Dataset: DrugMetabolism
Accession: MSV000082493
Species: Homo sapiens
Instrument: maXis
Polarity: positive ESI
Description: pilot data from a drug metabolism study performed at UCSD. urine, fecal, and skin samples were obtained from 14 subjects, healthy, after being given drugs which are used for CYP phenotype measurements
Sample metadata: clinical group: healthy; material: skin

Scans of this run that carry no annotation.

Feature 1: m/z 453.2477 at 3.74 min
(453.2477, 1000); (451.2658, 291); (422.1944, 130); (228.1298, 41); (183.1449, 37); (181.1159, 36); (265.1474, 35); (265.0636, 34); (155.1021, 33); (156.0103, 32); (391.2273, 31); (95.0837, 30); (165.0893, 30); (307.1925, 30); (419.2404, 30); (450.2563, 30); (137.0934, 29); (195.0955, 29); (239.1327, 29); (273.1016, 29); (451.1022, 28); (252.1749, 27); (149.1225, 26); (271.1327, 26); (199.0874, 26); (279.1629, 26); (398.2106, 26); (404.1786, 26)

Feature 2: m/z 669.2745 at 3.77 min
(669.2733, 1000); (609.2574, 166); (353.1039, 90); (667.3168, 88); (667.3783, 88); (549.2362, 80); (666.3946, 77); (610.2673, 70); (550.2390, 68); (274.2712, 64); (337.1066, 64); (666.4507, 58); (227.1451, 54); (665.4197, 50); (489.2158, 40); (667.4537, 39); (190.1161, 36); (352.1793, 35); (354.0993, 35); (133.0874, 33); (149.0969, 32); (169.0999, 31); (429.1751, 31); (338.1202, 30); (185.1339, 30); (666.3416, 30); (199.1244, 28); (507.2727, 26)

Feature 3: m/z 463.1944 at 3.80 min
(463.1948, 1000); (461.2852, 128); (461.2533, 60); (460.2823, 39); (460.3304, 35); (442.3214, 27); (347.1084, 25); (279.1927, 20); (280.2615, 20); (443.3253, 18); (283.1456, 17); (123.0383, 17); (189.1240, 17); (460.2411, 17); (453.1891, 14); (105.0719, 13); (460.7676, 13); (113.0486, 13); (262.2616, 13); (342.2254, 13); (401.2307, 13); (460.7931, 13); (254.1479, 12); (417.2605, 12); (275.2022, 12); (294.2460, 12); (431.2325, 12); (201.1697, 11)

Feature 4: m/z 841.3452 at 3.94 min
(841.3445, 1000); (781.3229, 195); (782.3164, 52); (721.3232, 50); (279.1762, 42); (839.4785, 36); (721.2896, 35); (541.2354, 31); (339.2008, 24); (838.4395, 22); (102.0667, 21); (837.4358, 21); (661.2651, 20); (233.1162, 20); (837.5074, 19); (514.5522, 18); (177.1057, 18); (467.2863, 17); (722.3027, 17); (557.3130, 16); (781.4062, 16); (196.1250, 15); (827.4466, 15); (508.2970, 15); (613.2939, 15); (784.3304, 15); (700.3224, 15); (363.1866, 14)

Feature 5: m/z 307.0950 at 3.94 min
(307.0933, 1000); (137.0576, 503); (227.0643, 153); (263.0771, 127); (245.0617, 121); (291.1910, 115); (138.0605, 108); (235.1191, 100); (151.1124, 79); (221.1127, 79); (238.0992, 79); (305.1707, 78); (219.1433, 72); (83.0479, 70); (180.0750, 66); (245.1969, 64); (179.0002, 62); (201.1460, 59); (195.1292, 57); (199.0615, 57); (216.0601, 57); (227.7590, 57); (287.1195, 57); (143.1041, 55); (189.1095, 55); (227.1743, 55); (298.1403, 55); (183.1046, 53)

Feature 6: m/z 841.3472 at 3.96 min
(841.3455, 1000); (781.3192, 159); (782.3275, 68); (721.3019, 56); (525.3211, 49); (541.2425, 33); (838.4588, 32); (839.4410, 32); (195.1146, 29); (601.2661, 27); (143.0790, 24); (367.2026, 22); (661.2668, 22); (782.5930, 22); (133.0815, 21); (443.2395, 20); (583.3596, 20); (190.1188, 20); (210.1388, 20); (839.3278, 19); (239.1426, 18); (532.2809, 18); (532.3588, 17); (581.3084, 17); (610.2458, 17); (157.0999, 17); (523.2975, 16); (543.2499, 16)

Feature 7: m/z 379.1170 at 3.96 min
(379.1136, 1000); (377.2318, 354); (250.0985, 136); (377.1936, 127); (363.2094, 119); (121.0668, 87); (223.1304, 87); (223.1681, 81); (89.0594, 74); (197.1206, 72); (262.2086, 70); (301.2210, 68); (352.4021, 64); (371.0706, 64); (168.1044, 61); (188.1637, 61); (278.0293, 61); (361.2522, 61); (263.1203, 59); (333.1370, 59); (356.9158, 59); (151.0731, 57); (186.0759, 57); (165.0887, 55); (191.1761, 55); (332.2757, 55); (359.2536, 51); (138.0480, 49)

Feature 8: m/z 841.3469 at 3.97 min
(841.3436, 1000); (781.3299, 201); (721.3051, 82); (782.3206, 81); (839.4293, 62); (838.4646, 42); (783.3228, 41); (89.0567, 40); (304.2824, 35); (279.1800, 34); (102.0651, 32); (837.4505, 29); (335.2208, 22); (767.8545, 22); (661.2815, 21); (197.1452, 21); (330.3031, 21); (838.7518, 21); (343.1414, 19); (124.0758, 19); (517.2434, 19); (541.1025, 18); (316.2860, 18); (469.2981, 18); (822.3975, 18); (531.2501, 17); (676.8784, 17); (839.3277, 17)

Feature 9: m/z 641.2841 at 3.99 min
(641.2840, 1000); (453.1837, 223); (639.3350, 136); (471.1890, 85); (333.2050, 84); (639.3882, 80); (227.1258, 79); (230.2482, 79); (638.3106, 53); (279.1665, 51); (454.1869, 47); (638.4199, 45); (245.0694, 40); (472.1913, 39); (638.3629, 39); (284.1290, 39); (639.2440, 39); (455.1871, 38); (605.3200, 38); (304.2848, 37); (209.0426, 35); (355.2158, 35); (337.1010, 35); (267.0932, 33); (89.0597, 32); (362.2387, 31); (401.2201, 31); (282.1193, 31)

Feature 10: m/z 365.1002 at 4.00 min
(365.1032, 1000); (180.9894, 200); (198.9964, 88); (241.1434, 85); (211.0964, 77); (363.2331, 77); (195.0995, 66); (348.2581, 66); (293.1089, 55); (221.1203, 48); (363.1808, 48); (257.1158, 47); (105.0189, 45); (167.1198, 44); (237.0488, 42); (99.0405, 41); (260.1349, 41); (145.1026, 40); (301.1606, 40); (321.1400, 40); (324.0966, 40); (187.1420, 37); (233.1165, 37); (238.0531, 37); (295.9778, 37); (125.0998, 36); (288.0897, 36); (152.9950, 33)

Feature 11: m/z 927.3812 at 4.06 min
(927.3829, 1000); (867.3644, 115); (868.3625, 58); (807.3307, 54); (747.3217, 42); (133.0851, 39); (609.3101, 34); (925.5754, 34); (146.0945, 26); (307.1575, 24); (627.2687, 23); (771.4440, 22); (265.1667, 22); (365.2097, 21); (613.3627, 21); (923.4794, 21); (808.3325, 20); (415.2128, 20); (870.3762, 19); (429.2520, 19); (168.0805, 19); (370.1495, 19); (712.4264, 19); (306.1931, 18); (476.5439, 18); (519.2878, 18); (583.3062, 18); (720.0789, 18)

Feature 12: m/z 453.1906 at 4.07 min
(453.1877, 1000); (451.2717, 215); (121.1004, 50); (238.1579, 46); (121.0625, 45); (183.1017, 42); (450.2820, 41); (191.1511, 40); (379.1586, 40); (163.1101, 39); (397.1491, 39); (213.1438, 38); (175.0897, 37); (306.6803, 37); (412.8427, 37); (417.2992, 37); (419.2831, 37); (153.0916, 36); (450.3295, 36); (298.1427, 34); (437.2797, 34); (112.0749, 33); (121.0306, 33); (224.1377, 32); (295.2276, 32); (305.3004, 32); (377.1979, 32); (291.1481, 31)

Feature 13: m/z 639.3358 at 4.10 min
(639.3342, 1000); (637.3513, 179); (637.3939, 154); (335.2173, 116); (321.2077, 80); (636.3508, 75); (486.1995, 66); (636.4353, 66); (267.1575, 60); (325.2658, 59); (277.2197, 58); (329.1745, 56); (321.1043, 49); (151.1143, 47); (336.1836, 47); (337.1134, 42); (438.2151, 42); (155.0995, 41); (310.1817, 41); (227.1257, 39); (360.1524, 39); (327.2157, 38); (217.1501, 37); (283.1377, 37); (325.2416, 37); (427.1729, 37); (209.0801, 36); (309.1357, 36)

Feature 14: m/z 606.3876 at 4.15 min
(426.3221, 1000); (603.3943, 523); (425.3463, 307); (154.0847, 289); (427.3537, 289); (337.1078, 279); (427.3235, 250); (604.3909, 229); (408.3262, 185); (409.3457, 180); (396.3090, 159); (142.0856, 156); (365.1322, 148); (588.3703, 138); (585.3309, 135); (211.1716, 120); (428.3585, 115); (569.3472, 115); (403.2629, 112); (604.3397, 112); (424.3282, 109); (209.1088, 107); (227.1232, 107); (312.1252, 107); (183.0870, 91); (437.2945, 91); (291.1945, 89); (293.2100, 89)

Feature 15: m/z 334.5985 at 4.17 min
(149.0576, 1000); (150.0608, 359); (105.0292, 280); (215.0220, 75); (285.0653, 75); (197.0125, 72); (179.0017, 70); (160.9888, 65); (267.0543, 52); (273.0782, 43); (286.0701, 36); (151.0617, 34); (106.0302, 20)

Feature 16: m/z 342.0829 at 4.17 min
(149.0578, 1000); (283.0261, 786); (105.0302, 738); (342.0835, 198); (265.0143, 174); (106.0324, 101); (284.0278, 97); (238.9983, 97); (340.1136, 92); (150.0613, 89); (163.0703, 85); (220.9877, 76); (281.0299, 71); (212.9836, 70); (285.0252, 63); (267.0166, 47); (194.9750, 37); (263.0208, 32); (230.9980, 29); (264.9680, 27); (282.0363, 27); (266.0168, 26); (287.0233, 25); (195.0105, 24); (196.9518, 24); (295.2304, 23); (200.9840, 21); (239.9949, 21)

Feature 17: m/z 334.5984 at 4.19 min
(149.0579, 1000); (105.0297, 273); (150.0605, 256); (267.0533, 88); (197.0125, 84); (285.0630, 79); (179.0000, 66); (273.0781, 49); (215.0219, 47); (151.0662, 38); (106.0320, 28); (160.9896, 25); (249.0426, 22)

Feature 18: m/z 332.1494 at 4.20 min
(149.0576, 1000); (150.0612, 104); (105.0310, 85); (197.0109, 27)

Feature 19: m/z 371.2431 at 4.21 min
(371.2427, 1000); (149.0594, 196); (159.0723, 159); (127.1071, 138); (227.1257, 138); (125.0986, 87); (189.1114, 87); (171.1027, 82); (268.2656, 71); (369.2606, 65); (135.1153, 43); (355.1583, 41); (113.0695, 39); (110.0995, 38); (369.3002, 38); (308.3006, 35); (97.0977, 34); (352.2511, 34); (228.1250, 32); (301.0960, 32); (326.2460, 31); (143.0877, 31); (328.1562, 30); (105.0295, 29); (128.1136, 28); (147.0699, 28); (147.1086, 28); (155.1055, 28)

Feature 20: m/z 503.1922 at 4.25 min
(149.0582, 1000); (193.0852, 151); (501.3234, 129); (501.2878, 116); (150.0589, 92); (337.1271, 84); (293.1018, 51); (389.2102, 37); (105.0309, 35); (500.3109, 32); (99.0399, 31); (338.1292, 31); (273.1872, 30); (155.1091, 25); (207.0578, 24); (194.0959, 21)

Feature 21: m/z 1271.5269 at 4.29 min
(1271.5294, 1000); (1211.5060, 90); (1152.4808, 48); (1151.4838, 35); (1212.5110, 31); (1214.5226, 22); (1091.4801, 22); (971.4111, 20); (972.4438, 19); (1153.5000, 19); (520.3469, 18); (792.3725, 16); (1033.4788, 16); (1267.6112, 16); (1031.4324, 15); (1092.4630, 15); (1245.2528, 15); (839.4500, 15); (469.2733, 14); (710.3613, 13); (248.1347, 12); (650.3220, 12); (939.7556, 12); (461.7766, 11); (760.7981, 11); (317.1882, 11); (911.4119, 10); (1070.7480, 10)

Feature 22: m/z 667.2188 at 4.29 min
(337.1064, 1000); (338.1078, 210); (337.2338, 152); (665.4087, 79); (351.2139, 74); (664.3495, 72); (665.3514, 63); (351.2553, 59); (353.0981, 54); (338.2389, 52); (355.2229, 51); (339.2528, 47); (371.2111, 46); (353.1996, 43); (354.1004, 42); (335.2305, 41); (373.2247, 41); (665.3159, 40); (133.0875, 37); (351.1834, 37); (664.4183, 37); (353.2216, 36); (197.0469, 32); (379.1571, 32); (663.3129, 32); (359.2169, 31); (511.1567, 30); (303.1993, 30)

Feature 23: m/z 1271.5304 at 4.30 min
(1271.5311, 1000); (1211.5164, 113); (1212.5004, 45); (1151.4801, 39); (1091.4631, 26); (1213.5247, 25); (1031.4545, 21); (1152.4818, 17); (1268.6035, 16); (1269.4858, 15); (1211.4348, 14); (509.3088, 14); (469.2812, 13); (1232.5105, 13); (1268.7183, 13); (292.1848, 12); (644.6922, 12); (307.1787, 12); (398.1330, 12); (911.3825, 11); (1253.7545, 11); (1267.5471, 11); (281.1426, 11); (775.4538, 11); (491.3127, 11); (756.2373, 11); (1008.3810, 11); (1153.4818, 11)

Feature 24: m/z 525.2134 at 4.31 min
(525.2076, 1000); (523.3166, 89); (261.1108, 88); (85.0617, 80); (507.3147, 67); (305.0930, 61); (149.0557, 58); (157.0825, 46); (233.1544, 44); (185.1368, 42); (227.1639, 41); (275.1374, 40); (523.0730, 40); (404.1738, 39); (523.2669, 39); (523.3741, 38); (251.1234, 37); (384.2151, 37); (522.3597, 37); (403.1758, 36); (409.1288, 35); (281.1338, 34); (319.2262, 34); (337.1068, 34); (504.2829, 34); (420.2395, 33); (209.1144, 32); (209.2034, 31)

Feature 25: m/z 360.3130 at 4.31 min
(360.3132, 1000); (255.2307, 307); (132.0981, 261); (256.2339, 53); (257.2373, 36); (221.1524, 29); (245.0759, 26); (150.1131, 25); (358.2769, 21); (161.1146, 20); (233.2308, 20); (281.2149, 19); (240.1635, 18); (255.1986, 18); (136.9151, 18); (145.0972, 18); (245.9704, 18); (83.0802, 16); (259.1366, 16); (324.2578, 16); (99.0762, 16); (148.0556, 16); (341.2117, 16); (181.1665, 15); (177.0789, 15); (274.1697, 15); (340.1757, 15); (152.0650, 14)

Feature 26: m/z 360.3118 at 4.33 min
(360.3117, 1000); (255.2318, 216); (132.0995, 185); (256.2333, 37); (133.1035, 36); (177.0836, 21); (303.1099, 17); (248.0579, 15); (243.1143, 13); (255.1836, 12); (261.1416, 12); (155.1487, 11); (287.0819, 11); (257.1487, 11); (308.1353, 11); (253.1118, 10); (261.2205, 10); (358.2499, 10); (179.1154, 10); (211.1435, 9); (231.2018, 9); (189.1216, 9); (323.2489, 9); (131.0498, 9); (211.0614, 9); (351.1867, 9); (114.0918, 9); (217.1548, 9)

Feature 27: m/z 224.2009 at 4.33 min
(224.2002, 1000); (168.1396, 120); (151.1074, 110); (200.9674, 107); (205.1897, 107); (98.0617, 95); (162.2095, 90); (205.1608, 90); (151.0911, 82); (113.9642, 79); (99.0436, 69); (165.0554, 69); (168.1226, 69); (123.1136, 66); (179.0003, 66); (152.1150, 64); (137.0836, 59); (163.0719, 59); (122.1021, 54); (207.1319, 54); (98.0440, 51); (169.1412, 51); (177.9542, 46); (111.0335, 41)

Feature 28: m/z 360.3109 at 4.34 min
(360.3122, 1000); (132.0984, 402); (255.2301, 322); (358.2639, 64); (133.1023, 61); (256.2332, 59); (331.1961, 50); (277.1948, 28); (348.7155, 25); (303.1008, 24); (150.1136, 23); (189.1205, 22); (213.1926, 22); (123.1149, 21); (264.1598, 21); (341.1512, 21); (247.2427, 20); (333.1926, 20); (88.0322, 20); (149.1303, 20); (316.2914, 20); (358.1465, 20); (114.0846, 19); (169.0456, 19); (277.2254, 19); (298.0493, 19); (349.2858, 19); (225.1439, 18)

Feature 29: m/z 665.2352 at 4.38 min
(351.1206, 1000); (337.1042, 903); (663.4254, 333); (352.1228, 301); (355.1511, 156); (338.1136, 152); (662.4132, 72); (357.1575, 68); (335.2232, 58); (355.1873, 58); (353.2312, 53); (197.1205, 51); (339.1073, 47); (337.2354, 45); (645.4427, 45); (505.3551, 44); (661.3717, 43); (291.1647, 42); (318.1322, 42); (503.2792, 40); (188.1324, 39); (591.4355, 39); (191.1084, 38); (443.2597, 38); (458.2274, 38); (661.9016, 38); (223.0899, 36); (365.3165, 36)

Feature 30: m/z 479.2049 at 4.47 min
(479.2047, 1000); (477.2797, 91); (477.3177, 43); (151.1161, 41); (461.2895, 37); (476.2545, 36); (221.1619, 35); (476.2886, 35); (167.1013, 33); (201.1658, 31); (277.2184, 31); (177.1276, 30); (195.8829, 28); (441.2872, 28); (319.1657, 27); (263.2353, 25); (99.0736, 25); (238.1492, 25); (325.2596, 24); (418.2213, 24); (109.0965, 23); (231.1469, 23); (231.1742, 23); (313.1744, 23); (459.2819, 23); (89.0582, 23); (199.0171, 23); (267.1576, 23)

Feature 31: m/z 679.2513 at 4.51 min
(337.1038, 1000); (365.1362, 729); (338.1097, 253); (366.1403, 155); (677.4041, 63); (339.1116, 39); (335.2212, 38); (676.4094, 29); (341.2256, 24); (367.1447, 21)

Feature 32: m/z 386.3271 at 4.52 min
(386.3276, 1000); (132.0994, 244); (281.2472, 177); (114.0915, 26); (150.1107, 24); (384.2825, 21); (219.2101, 18); (282.2544, 18); (201.1456, 12); (227.2084, 11); (129.0581, 11); (121.1014, 10); (133.1134, 10); (237.2359, 10); (384.2052, 10); (384.2404, 10); (97.0964, 10); (311.7059, 9); (276.2063, 9); (201.1196, 9); (141.1250, 8); (185.2164, 8); (185.1541, 8); (171.0971, 8); (295.2766, 8); (243.2446, 7); (245.1354, 7); (253.2123, 7)

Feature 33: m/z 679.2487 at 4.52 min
(337.1057, 1000); (365.1364, 885); (338.1072, 196); (335.2195, 194); (366.1402, 180); (676.4025, 115); (677.3816, 102); (89.0547, 96); (177.1110, 82); (677.4573, 52); (133.0824, 50); (144.0742, 50); (676.9015, 48); (347.1886, 46); (188.1037, 42); (298.1639, 38); (292.2367, 37); (87.0408, 36); (221.1380, 34); (339.1221, 34); (184.0712, 33); (297.2311, 33); (368.2284, 32); (452.3307, 32); (333.2181, 32); (377.1935, 31); (289.1865, 31); (363.2116, 30)

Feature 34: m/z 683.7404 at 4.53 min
(683.7339, 1000); (680.4615, 308); (337.1055, 248); (681.7408, 236); (366.1382, 221); (681.4102, 218); (682.0795, 183); (365.1372, 133); (681.4666, 112); (133.0834, 100); (338.1074, 92); (232.1302, 90); (177.1115, 86); (676.4078, 77); (188.1004, 71); (144.0733, 63); (681.3409, 62); (89.0547, 60); (407.2010, 60); (199.1278, 50); (680.9021, 47); (367.1445, 46); (676.7534, 44); (247.2089, 43); (146.0874, 42); (219.1028, 40); (166.0935, 37); (168.1042, 36)

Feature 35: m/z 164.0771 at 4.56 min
(105.0297, 1000); (164.0772, 302); (106.0334, 107)

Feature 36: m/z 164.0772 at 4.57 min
(105.0302, 1000); (164.0765, 305); (106.0330, 130)

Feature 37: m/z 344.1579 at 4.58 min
(163.0738, 1000); (105.0301, 124); (164.0772, 104)

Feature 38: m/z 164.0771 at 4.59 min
(105.0299, 1000); (164.0774, 372); (106.0338, 108)

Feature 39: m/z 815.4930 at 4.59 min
(815.4855, 1000); (813.0056, 230); (813.5102, 217); (133.0824, 73); (177.1124, 60); (89.0558, 45); (812.4809, 32); (291.2318, 30); (265.1665, 27); (247.2052, 25); (221.1384, 24); (210.1154, 24); (782.9890, 22); (243.1507, 22); (199.1249, 21); (175.0941, 19); (804.4908, 18); (335.2556, 16); (811.5375, 16); (188.1013, 15); (804.9990, 13); (87.0387, 13); (772.4293, 13); (495.2575, 12); (144.0742, 11); (783.4791, 11); (311.2028, 11); (309.1949, 10)

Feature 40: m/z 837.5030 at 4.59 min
(837.5005, 1000); (835.5221, 244); (835.0222, 218); (177.1108, 67); (133.0825, 57); (834.4902, 53); (221.1374, 43); (291.2303, 41); (243.1513, 32); (247.2053, 28); (89.0568, 27); (365.1372, 23); (827.0234, 21); (188.1022, 20); (804.4927, 20); (826.5058, 18); (495.2589, 18); (134.0859, 18); (166.0890, 17); (833.5471, 16); (265.1672, 16); (309.1933, 15); (804.9941, 15); (167.0990, 15); (805.5073, 14); (155.1003, 14); (131.0702, 13); (451.2462, 12)

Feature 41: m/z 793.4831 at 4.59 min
(793.4750, 1000); (790.9953, 232); (791.4975, 181); (133.0838, 104); (177.1110, 100); (221.1385, 51); (89.0554, 44); (291.2326, 38); (790.4676, 38); (265.1645, 32); (199.1255, 27); (247.2068, 22); (175.0950, 21); (243.1522, 20); (782.9880, 18); (87.0408, 18); (131.0677, 18); (451.2293, 18); (144.0750, 15); (146.0919, 15); (760.4784, 14); (335.2527, 13); (309.1868, 13); (287.1767, 12); (188.1017, 12); (273.2226, 12); (147.0778, 12); (782.4820, 12)

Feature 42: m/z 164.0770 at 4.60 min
(105.0300, 1000); (164.0773, 399); (106.0334, 123)

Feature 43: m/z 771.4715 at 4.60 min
(771.4601, 1000); (768.9821, 163); (769.4818, 130); (133.0831, 104); (177.1103, 57); (291.2304, 49); (89.0553, 45); (247.2055, 38); (768.4512, 38); (221.1368, 35); (265.1599, 24); (451.2303, 19); (131.0670, 19); (199.1240, 19); (155.0981, 19); (87.0402, 16); (767.5074, 13); (121.0626, 13); (760.4673, 13); (166.0901, 13); (188.1033, 13); (190.1200, 12); (210.1135, 12); (309.1925, 12); (85.0992, 12); (335.2550, 12); (175.0966, 12); (768.5118, 11)

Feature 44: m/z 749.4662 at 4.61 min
(746.9679, 1000); (747.4707, 843); (133.0836, 842); (177.1102, 681); (291.2322, 385); (89.0562, 337); (247.2044, 298); (199.1239, 287); (746.4382, 271); (243.1513, 250); (221.1357, 233); (155.0980, 218); (87.0405, 192); (165.0878, 164); (124.0787, 149); (265.1643, 149); (166.0923, 134); (131.0665, 124); (175.0927, 120); (335.2593, 117); (102.0638, 105); (85.0973, 102); (309.1921, 99); (188.1009, 96); (451.2333, 83); (168.1078, 82); (149.0945, 79); (121.0612, 76)

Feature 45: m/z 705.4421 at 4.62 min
(365.1365, 1000); (366.1398, 192); (702.9413, 27); (703.4423, 21); (133.0836, 20)

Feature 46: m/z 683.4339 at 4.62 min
(133.0831, 1000); (177.1109, 942); (680.9316, 747); (681.4323, 623); (221.1392, 491); (89.0552, 470); (291.2327, 430); (199.1249, 355); (265.1647, 351); (243.1507, 335); (155.0979, 269); (681.9338, 243); (124.0789, 241); (247.2048, 210); (680.3962, 209); (188.1010, 195); (131.0700, 193); (175.0951, 178); (365.1397, 178); (87.0408, 175); (165.0894, 175); (117.0877, 170); (366.1416, 150); (121.0603, 135); (232.1305, 132); (672.4229, 114); (85.0976, 114); (292.2389, 104)

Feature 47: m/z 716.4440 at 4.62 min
(133.0838, 1000); (177.1116, 993); (89.0558, 766); (716.4426, 742); (210.1159, 675); (291.2314, 675); (247.2060, 644); (713.4142, 602); (713.9073, 599); (166.0894, 545); (144.0739, 509); (407.2059, 426); (188.1038, 396); (311.2018, 395); (232.1313, 393); (221.1372, 375); (451.2289, 371); (254.1447, 357); (276.1566, 341); (333.2135, 327); (495.2570, 305); (165.0891, 290); (713.9753, 268); (714.4167, 267); (298.1678, 253); (333.7186, 252); (85.0975, 248); (355.2277, 247)

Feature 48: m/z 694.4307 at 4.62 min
(133.0836, 1000); (694.4323, 603); (89.0558, 484); (177.1126, 474); (166.0890, 451); (188.1025, 440); (291.2320, 411); (333.2144, 359); (691.8986, 337); (210.1154, 324); (691.3971, 310); (232.1293, 309); (247.2064, 304); (254.1452, 296); (311.2020, 293); (276.1570, 261); (451.2322, 254); (144.0733, 246); (407.2079, 202); (691.4562, 201); (85.0985, 200); (692.4572, 194); (355.2272, 189); (495.2530, 188); (175.0957, 182); (692.4067, 179); (298.1698, 172); (333.7195, 165)

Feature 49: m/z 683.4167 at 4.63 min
(683.4084, 1000); (680.9296, 89); (133.0831, 84); (177.1120, 82); (681.4333, 75); (89.0560, 60); (291.2343, 39); (221.1396, 36); (247.2076, 27); (243.1517, 27); (199.1236, 26); (680.4012, 23); (265.1651, 23); (144.0759, 20); (124.0786, 18); (365.1356, 17); (155.0967, 15); (366.1415, 15); (87.0383, 14); (121.0621, 14); (165.0893, 14); (166.0894, 11); (232.1322, 11); (175.0929, 10); (451.2376, 10); (672.4123, 9); (672.9195, 9); (146.0906, 9)

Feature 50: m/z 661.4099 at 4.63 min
(658.9185, 1000); (133.0835, 943); (177.1113, 889); (659.4196, 885); (365.1365, 704); (221.1379, 592); (89.0550, 547); (243.1508, 530); (291.2320, 478); (658.3855, 447); (247.2061, 314); (199.1248, 296); (265.1644, 280); (155.0968, 262); (124.0784, 221); (121.0618, 186); (165.0907, 169); (166.0901, 167); (102.0642, 159); (85.0984, 148); (292.2362, 142); (146.0921, 139); (650.4005, 133); (87.0398, 123); (147.0781, 115); (366.1379, 113); (188.1041, 111); (248.2082, 111)

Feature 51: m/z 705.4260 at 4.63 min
(705.4211, 1000); (365.1369, 773); (702.9404, 128); (366.1384, 122); (703.4434, 116); (133.0836, 92); (177.1113, 63); (221.1387, 48); (89.0554, 45); (291.2341, 40); (243.1500, 38); (199.1240, 37); (265.1629, 26); (702.4141, 25); (367.1465, 24); (247.2042, 23); (175.0963, 22); (124.0798, 19); (155.0972, 19); (85.0976, 18)
